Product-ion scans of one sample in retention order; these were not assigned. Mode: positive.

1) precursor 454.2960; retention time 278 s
57.0706 3
81.0706 3
83.0855 3
116.0719 23
123.1180 3
147.1184 5
175.1137 5
184.0757 10
283.1684 100
284.1728 22
308.9034 3
339.2315 57
340.2404 15
413.2754 3

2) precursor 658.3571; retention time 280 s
81.0707 6
110.0600 100
192.1031 7
274.9346 6
319.2441 6
321.2620 11
337.2516 52
339.2730 35
355.2670 19
356.2700 8
448.3182 60
464.3141 54
465.3287 21
466.3358 11

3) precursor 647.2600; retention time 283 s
89.0601 5
162.1219 4
171.8944 5
184.0748 6
199.0236 6
299.1426 16
313.1538 41
452.2917 7
469.2432 5
469.3016 23
470.2964 100
471.2990 29
472.3116 4
570.6663 4

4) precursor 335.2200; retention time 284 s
79.0547 4
81.0703 7
95.0863 6
109.1017 5
178.9660 6
184.0741 4
317.2120 7
335.2184 100

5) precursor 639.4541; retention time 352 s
81.0707 5
83.0865 2
95.0865 5
97.1020 2
247.0937 2
323.2015 2
325.2128 2
359.2164 76
360.2212 14
361.1911 5
361.2321 100
362.2357 23
621.4568 5
639.4562 90

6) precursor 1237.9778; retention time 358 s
325.2104 5
339.2496 5
359.2165 3
361.2321 100
362.2356 19
619.4908 9
620.4927 3
641.4720 37
642.4755 14

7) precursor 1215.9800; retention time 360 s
86.0971 13
146.9821 26
184.0740 5
339.2498 47
340.2595 12
361.2323 30
388.7230 4
444.7576 4
618.4757 4
619.4907 100
620.4946 36
641.4850 15
726.4599 4
787.0428 4

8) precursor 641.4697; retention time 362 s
325.2169 3
359.2234 2
361.1708 3
361.2323 100
362.2359 20
641.4731 19

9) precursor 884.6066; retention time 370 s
86.0972 14
146.9831 7
184.0763 17
185.0442 7
305.0903 5
347.0949 42
348.1029 6
365.1053 53
366.1154 6
628.2708 5
693.4647 5
722.5646 15
723.5750 6
884.6073 100

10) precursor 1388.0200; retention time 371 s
67.0550 4
71.0736 3
71.0862 3
81.0704 4
86.0964 64
95.0862 4
109.1022 4
146.9819 100
184.0760 20
645.4971 11
646.4931 8
769.4895 3
828.5645 4
901.0919 3

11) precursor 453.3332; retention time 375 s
57.0706 12
71.0862 4
187.0366 100
188.0430 9
206.9470 2
453.3327 31

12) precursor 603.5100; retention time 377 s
81.0708 7
83.0861 8
95.0860 7
97.1018 6
173.1080 6
191.8196 6
193.8117 7
264.2701 8
267.1354 8
464.5153 7
603.5089 100

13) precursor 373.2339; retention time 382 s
59.9961 5
89.9739 6
90.9766 100
91.0693 6
109.8918 6
230.2283 6
327.2259 98
328.2364 29
334.8542 7
352.8146 7

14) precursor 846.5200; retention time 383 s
55.9439 4
57.0705 5
65.9842 5
76.9171 5
86.0964 55
146.9816 100
184.0731 64
224.1320 6
232.7968 7
240.7793 6
519.2722 34
595.4783 8
709.2369 7

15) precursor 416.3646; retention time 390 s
150.0695 34
151.0753 100
152.0833 14
163.0769 2
164.0844 2
177.0937 5
191.1065 29
192.1132 6
416.3648 70

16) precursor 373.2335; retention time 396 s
90.9765 94
301.9084 5
327.1918 12
327.2258 100
328.2366 21
351.1889 6
373.2388 21

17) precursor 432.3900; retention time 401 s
57.0704 5
71.0862 2
90.9771 3
164.0834 41
165.0910 100
166.0947 54
167.0710 9
167.0968 11
205.1253 8
206.1288 8
432.3877 44

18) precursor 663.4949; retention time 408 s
184.0750 1
495.7271 1
663.4952 100

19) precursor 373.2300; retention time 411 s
88.9392 4
90.9765 100
149.9647 5
174.1778 5
243.7231 5
268.1721 6
327.2269 85
328.2328 10
355.2392 5

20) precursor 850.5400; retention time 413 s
71.0858 4
81.0704 4
86.0964 45
146.9819 62
164.9225 14
176.0241 3
184.0734 100
185.0797 5
232.9092 4
254.0588 4
360.6811 3
471.9506 3
494.2852 4

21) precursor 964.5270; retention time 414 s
67.0550 4
71.0861 3
86.0963 55
91.0545 3
93.0702 4
95.0866 4
146.9818 100
240.0476 3
389.8418 3
522.2682 3
645.4948 12
646.4973 4
647.5125 6
769.4859 5

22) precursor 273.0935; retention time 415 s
70.0655 1
111.1493 1
135.0815 1
150.1035 3
233.0797 1
273.0938 100

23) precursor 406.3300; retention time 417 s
184.0760 32
221.2414 7
360.3236 70
361.3317 11
406.3279 100

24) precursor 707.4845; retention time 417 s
60.0046 5
73.0291 22
89.0602 5
90.9771 18
105.9681 5
184.0758 31
338.8727 5
343.8565 5
622.4343 6
639.4957 100
640.5024 45

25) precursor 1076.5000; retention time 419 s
86.0965 44
91.9288 6
146.9819 100
149.0903 6
264.2726 21
265.2759 5
319.2917 6
349.4035 5
621.4920 15
673.7291 5
704.5132 5
740.8772 5
804.5598 10
965.1168 5

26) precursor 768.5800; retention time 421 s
57.0707 3
83.0861 3
86.0964 22
125.0008 3
146.9838 13
184.0734 100
185.0795 6

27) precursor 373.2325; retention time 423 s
90.9766 100
130.9451 5
150.8822 6
235.8149 6
327.1929 10
327.2262 89
328.2360 30
373.2364 17

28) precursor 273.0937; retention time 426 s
64.9918 1
71.0569 1
150.1040 2
217.1879 1
233.0790 1
266.8498 1
273.0938 100

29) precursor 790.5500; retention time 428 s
60.0816 3
86.0964 20
125.0001 5
146.9818 17
184.0507 4
184.0734 100
185.0770 10
186.0802 2

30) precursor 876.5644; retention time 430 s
57.0707 4
67.0549 4
71.0737 3
71.0861 4
81.0706 5
85.1016 3
86.0964 52
95.0861 4
146.9818 100
184.0735 57
352.2440 3
414.7728 3
625.5305 9
808.5956 4

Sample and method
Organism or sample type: Homo sapiens
Mass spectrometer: Q Exactive
Preparation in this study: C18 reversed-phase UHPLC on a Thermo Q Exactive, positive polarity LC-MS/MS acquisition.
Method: C18 RP-UHPLC, positive mode, Q Exactive
Material: blood plasma
Dataset: ONR HumanStudy
MassIVE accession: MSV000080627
